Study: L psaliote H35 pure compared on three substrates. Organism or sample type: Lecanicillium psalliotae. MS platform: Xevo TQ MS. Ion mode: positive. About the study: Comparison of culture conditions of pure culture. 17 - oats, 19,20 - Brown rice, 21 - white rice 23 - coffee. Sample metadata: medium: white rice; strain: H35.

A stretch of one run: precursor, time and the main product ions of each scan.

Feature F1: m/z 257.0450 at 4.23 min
<peaks>
{135.1202, 21}
{167.0711, 29}
{173.1346, 28}
{176.0674, 25}
{179.0804, 20}
{183.1140, 26}
{197.0736, 22}
{199.1029, 25}
{199.1521, 33}
{213.1628, 24}
{215.0144, 33}
{215.1886, 22}
{219.0468, 22}
{239.0817, 100}
{239.1374, 25}
{240.1161, 25}
{241.0986, 22}
{241.1911, 37}
</peaks>

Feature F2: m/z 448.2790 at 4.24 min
<peaks>
{102.0864, 13}
{136.0600, 100}
{138.0539, 15}
{269.1020, 10}
{295.2269, 27}
{311.1134, 11}
{385.1894, 12}
{389.2208, 12}
{407.1723, 14}
{421.2165, 13}
{430.1860, 13}
{430.2798, 29}
{431.1234, 10}
{431.1982, 14}
{432.2281, 10}
{432.2951, 16}
{433.2105, 12}
{433.2406, 10}
</peaks>

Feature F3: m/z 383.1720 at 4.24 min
<peaks>
{301.2138, 28}
{303.1852, 32}
{339.1411, 37}
{342.1296, 22}
{343.1494, 26}
{343.1854, 100}
{343.2420, 40}
{345.1151, 42}
{345.1677, 23}
{346.1136, 27}
{347.1265, 37}
{349.2073, 33}
{364.2141, 23}
{365.1902, 56}
{365.2176, 23}
{367.1695, 27}
{367.1945, 52}
{373.1421, 61}
</peaks>

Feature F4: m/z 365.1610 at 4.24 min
<peaks>
{170.9869, 30}
{236.0488, 41}
{283.0460, 84}
{285.0452, 31}
{301.1671, 56}
{301.1801, 51}
{302.1774, 36}
{303.1623, 37}
{308.1856, 82}
{319.1877, 69}
{326.0428, 62}
{331.1437, 39}
{339.1690, 32}
{347.1794, 100}
{348.2198, 31}
{349.1568, 65}
{350.2207, 32}
{351.1677, 32}
</peaks>

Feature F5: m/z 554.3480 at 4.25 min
<peaks>
{142.0777, 36}
{145.0278, 100}
{177.0558, 98}
{269.0942, 35}
{281.0468, 38}
{306.1481, 27}
{323.0970, 42}
{356.2333, 23}
{359.1686, 29}
{369.9805, 27}
{389.7400, 47}
{511.2785, 22}
{513.2606, 24}
{534.1995, 40}
{535.2889, 25}
{537.2903, 34}
{539.2413, 24}
{554.3519, 70}
</peaks>

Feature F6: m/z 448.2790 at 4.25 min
<peaks>
{136.0631, 65}
{202.0540, 16}
{251.0841, 22}
{325.0863, 21}
{348.7305, 22}
{371.1508, 17}
{406.2119, 16}
{407.1855, 16}
{411.1353, 16}
{414.2827, 17}
{421.2198, 24}
{430.1963, 17}
{431.2431, 24}
{431.2977, 22}
{432.2947, 100}
{433.2325, 27}
{433.3026, 25}
{448.2744, 32}
</peaks>

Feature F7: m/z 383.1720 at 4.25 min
<peaks>
{133.0988, 16}
{301.2197, 24}
{319.1819, 17}
{326.0814, 21}
{328.1722, 15}
{337.1957, 76}
{339.1472, 18}
{341.1713, 22}
{343.1899, 21}
{343.2477, 47}
{345.1681, 89}
{346.1257, 30}
{346.1772, 36}
{364.1950, 16}
{365.1879, 100}
{366.1885, 33}
{367.2076, 25}
{373.1472, 82}
</peaks>

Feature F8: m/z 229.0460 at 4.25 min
<peaks>
{109.1008, 31}
{133.1109, 38}
{143.0844, 73}
{145.1032, 57}
{157.1023, 87}
{158.1037, 36}
{171.1102, 48}
{172.1155, 37}
{187.0072, 49}
{187.0755, 34}
{187.1491, 37}
{188.0287, 36}
{188.0571, 100}
{189.0029, 40}
{190.0185, 31}
{211.1125, 35}
{213.1262, 51}
{214.1351, 44}
</peaks>

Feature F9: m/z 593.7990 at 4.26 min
<peaks>
{91.0562, 18}
{123.0472, 18}
{130.0642, 47}
{132.0825, 22}
{136.0762, 71}
{147.0463, 18}
{159.0912, 96}
{165.0580, 52}
{182.0786, 16}
{351.1361, 100}
{351.1772, 19}
{352.1414, 20}
{407.4986, 29}
{452.2179, 15}
{466.7169, 21}
{518.2278, 18}
{548.2379, 20}
{592.2869, 15}
</peaks>

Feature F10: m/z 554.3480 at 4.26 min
<peaks>
{117.0309, 34}
{145.0276, 38}
{146.0632, 30}
{177.0533, 79}
{265.0831, 26}
{301.2228, 32}
{323.0757, 100}
{323.0983, 71}
{329.1107, 40}
{340.0948, 68}
{341.0942, 31}
{369.1893, 38}
{503.2748, 33}
{509.2376, 26}
{511.2143, 26}
{519.2946, 28}
{530.2579, 27}
{539.3275, 23}
</peaks>

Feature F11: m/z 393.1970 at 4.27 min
<peaks>
{299.1588, 21}
{301.1746, 32}
{317.1694, 19}
{319.1842, 22}
{331.1819, 26}
{332.1841, 10}
{333.1664, 16}
{337.1943, 99}
{338.1949, 34}
{339.1889, 17}
{347.1801, 18}
{351.1736, 22}
{353.1898, 24}
{354.1890, 10}
{357.1983, 33}
{375.2097, 100}
{376.2104, 20}
{378.2148, 9}
</peaks>

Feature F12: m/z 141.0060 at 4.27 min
<peaks>
{60.9868, 15}
{98.9622, 2}
{100.9608, 10}
{102.0134, 100}
{103.0555, 3}
{103.9547, 6}
{115.0550, 23}
{120.0252, 4}
{127.0529, 8}
{128.0638, 15}
{129.0702, 3}
{139.0525, 4}
</peaks>

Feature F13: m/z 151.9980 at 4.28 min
<peaks>
{72.9395, 23}
{88.0172, 12}
{100.0123, 15}
{105.0698, 7}
{106.0768, 10}
{111.0428, 7}
{111.9868, 12}
{112.9738, 11}
{113.9610, 100}
{114.9964, 41}
{115.0562, 16}
{124.9616, 9}
{127.0564, 8}
{129.0693, 21}
{134.0052, 14}
{135.0374, 22}
{141.0667, 19}
{150.0447, 17}
</peaks>

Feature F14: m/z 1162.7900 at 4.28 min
<peaks>
{181.0924, 83}
{311.1796, 25}
{349.1865, 28}
{387.1428, 23}
{412.2235, 20}
{451.2100, 22}
{451.2255, 26}
{525.2892, 22}
{550.2892, 100}
{590.3093, 29}
{625.3196, 31}
{627.5946, 26}
{656.3220, 22}
{664.3367, 27}
{682.3402, 91}
{717.2537, 21}
{748.2807, 28}
{982.5088, 35}
</peaks>

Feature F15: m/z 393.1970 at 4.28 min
<peaks>
{317.1648, 17}
{319.1902, 18}
{331.1812, 45}
{333.1655, 35}
{337.1896, 100}
{338.2031, 18}
{339.1939, 30}
{351.1747, 54}
{352.1786, 22}
{353.1889, 44}
{355.1513, 41}
{357.1903, 39}
{375.2128, 97}
{376.2098, 32}
{376.2254, 17}
{377.1852, 23}
{378.2199, 92}
{379.2100, 22}
</peaks>

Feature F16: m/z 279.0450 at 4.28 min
<peaks>
{153.0068, 5}
{201.0470, 100}
{202.0480, 12}
{219.0565, 5}
{221.0757, 5}
{223.0882, 12}
{223.1440, 5}
{235.0401, 7}
{237.0580, 19}
{239.0874, 23}
{239.1767, 7}
{241.1026, 30}
{256.1008, 5}
{260.1194, 5}
{264.1198, 5}
{265.1913, 6}
</peaks>

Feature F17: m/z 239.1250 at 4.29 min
<peaks>
{157.1012, 16}
{168.0930, 23}
{171.1193, 45}
{182.1047, 15}
{183.1135, 43}
{183.1239, 29}
{183.9317, 16}
{197.0736, 100}
{197.1285, 18}
{197.1392, 44}
{197.9333, 21}
{199.0175, 26}
{199.0393, 15}
{199.0792, 20}
{199.1454, 28}
{201.0394, 24}
{205.0809, 17}
{228.0551, 21}
</peaks>

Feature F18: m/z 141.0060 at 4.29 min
<peaks>
{60.9856, 19}
{98.9621, 5}
{102.0137, 100}
{103.0526, 8}
{103.9531, 3}
{115.0524, 12}
{116.0611, 7}
{117.0715, 2}
{120.0239, 10}
{128.0648, 20}
{128.1376, 4}
{128.1688, 2}
{129.0715, 4}
</peaks>

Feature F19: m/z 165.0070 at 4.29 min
<peaks>
{79.0519, 10}
{84.9410, 10}
{116.0670, 10}
{124.9576, 17}
{127.0579, 100}
{141.0719, 29}
{146.0363, 10}
{152.0644, 60}
{153.0727, 27}
{154.0716, 16}
{161.9874, 10}
</peaks>

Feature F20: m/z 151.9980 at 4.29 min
<peaks>
{70.9438, 8}
{72.9368, 14}
{85.0300, 6}
{86.9451, 19}
{88.0064, 20}
{108.0208, 9}
{110.0322, 7}
{113.9652, 100}
{114.0112, 7}
{114.0307, 17}
{115.0563, 8}
{115.9616, 7}
{128.0621, 7}
{129.0669, 17}
{129.0780, 9}
{134.0060, 8}
{135.0325, 15}
{141.0690, 15}
</peaks>

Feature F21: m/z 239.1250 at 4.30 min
<peaks>
{123.1227, 53}
{133.1022, 57}
{155.0842, 58}
{169.1068, 83}
{179.0686, 47}
{184.1250, 80}
{197.0381, 83}
{197.0695, 68}
{197.0823, 95}
{197.1364, 60}
{197.9390, 63}
{199.0204, 61}
{199.0522, 70}
{210.1380, 100}
{213.1700, 81}
{215.0895, 69}
{223.0497, 56}
{239.1249, 55}
</peaks>

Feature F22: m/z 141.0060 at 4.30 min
<peaks>
{60.9883, 9}
{102.0136, 100}
{103.9572, 5}
{115.0530, 12}
{116.0480, 6}
{116.0640, 5}
{117.0603, 2}
{120.0275, 7}
{128.0597, 8}
</peaks>

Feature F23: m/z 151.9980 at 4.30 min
<peaks>
{70.9431, 29}
{72.9369, 100}
{113.9668, 84}
{114.0420, 56}
{114.0520, 61}
{115.0468, 29}
{115.0542, 60}
{115.9629, 37}
{119.9613, 36}
{123.0434, 37}
{123.0737, 30}
{127.0571, 64}
{128.0616, 57}
{133.0240, 71}
{135.0341, 28}
{135.0622, 41}
{139.1008, 23}
{141.0725, 69}
</peaks>

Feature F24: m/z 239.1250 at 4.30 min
<peaks>
{105.0731, 22}
{129.0693, 24}
{155.0279, 22}
{156.0899, 23}
{171.1217, 68}
{181.0383, 27}
{181.0810, 31}
{183.1194, 72}
{185.1285, 28}
{187.1133, 27}
{196.0789, 46}
{197.0419, 38}
{197.0758, 100}
{197.1387, 52}
{199.0955, 26}
{210.1407, 35}
{223.0647, 25}
{224.1521, 22}
</peaks>

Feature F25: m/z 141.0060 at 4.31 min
<peaks>
{60.9895, 15}
{77.0427, 2}
{98.9610, 5}
{102.0139, 100}
{102.0506, 2}
{103.0134, 3}
{103.9636, 2}
{115.0541, 10}
{117.0708, 4}
{120.0241, 8}
{121.0334, 2}
{127.0533, 2}
{128.0569, 12}
{128.0680, 10}
{129.0687, 3}
</peaks>

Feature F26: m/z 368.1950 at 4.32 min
<peaks>
{194.1156, 7}
{280.1525, 31}
{307.1884, 6}
{322.1992, 45}
{323.1891, 8}
{323.2072, 6}
{329.0992, 5}
{329.1339, 6}
{329.1732, 100}
{330.1785, 21}
{331.1534, 9}
{333.1666, 6}
{350.2349, 12}
{351.1630, 6}
{351.1780, 21}
{352.2111, 8}
{353.0652, 5}
{353.2041, 5}
</peaks>

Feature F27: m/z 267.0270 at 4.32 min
<peaks>
{125.0667, 23}
{143.0883, 16}
{168.0953, 20}
{174.0617, 19}
{181.1013, 17}
{183.1203, 31}
{189.0388, 15}
{195.1172, 16}
{199.1455, 15}
{225.0330, 69}
{225.0686, 57}
{227.0878, 16}
{229.1004, 71}
{237.1632, 15}
{249.0693, 32}
{249.1619, 16}
{252.1133, 100}
{252.1289, 54}
</peaks>

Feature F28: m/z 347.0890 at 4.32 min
<peaks>
{211.0431, 18}
{219.0987, 22}
{250.1424, 65}
{265.0018, 18}
{265.0565, 51}
{265.1026, 21}
{267.0609, 100}
{267.0734, 97}
{291.1551, 17}
{305.1230, 29}
{309.1284, 25}
{328.1564, 17}
{329.1683, 24}
{331.1283, 19}
{331.1495, 55}
{331.1882, 18}
{332.1754, 17}
{333.1617, 32}
</peaks>

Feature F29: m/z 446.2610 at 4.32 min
<peaks>
{133.0640, 13}
{136.0604, 8}
{152.0578, 100}
{153.0601, 5}
{177.0909, 31}
{234.1485, 72}
{235.1487, 5}
{401.1647, 5}
{401.2241, 7}
{405.1810, 7}
{405.1989, 7}
{411.2177, 7}
{428.2453, 16}
{429.2175, 9}
{430.2153, 9}
{430.2424, 5}
{430.2707, 7}
{431.2326, 8}
</peaks>

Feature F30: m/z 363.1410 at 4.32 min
<peaks>
{145.0939, 20}
{292.1579, 19}
{299.1553, 55}
{300.1559, 17}
{301.1812, 17}
{317.1672, 100}
{319.1656, 18}
{319.1918, 21}
{321.1288, 17}
{321.1659, 41}
{322.1338, 30}
{323.1410, 92}
{323.1775, 17}
{329.1357, 19}
{345.1641, 90}
{345.1996, 22}
{346.1604, 57}
{347.1891, 26}
</peaks>
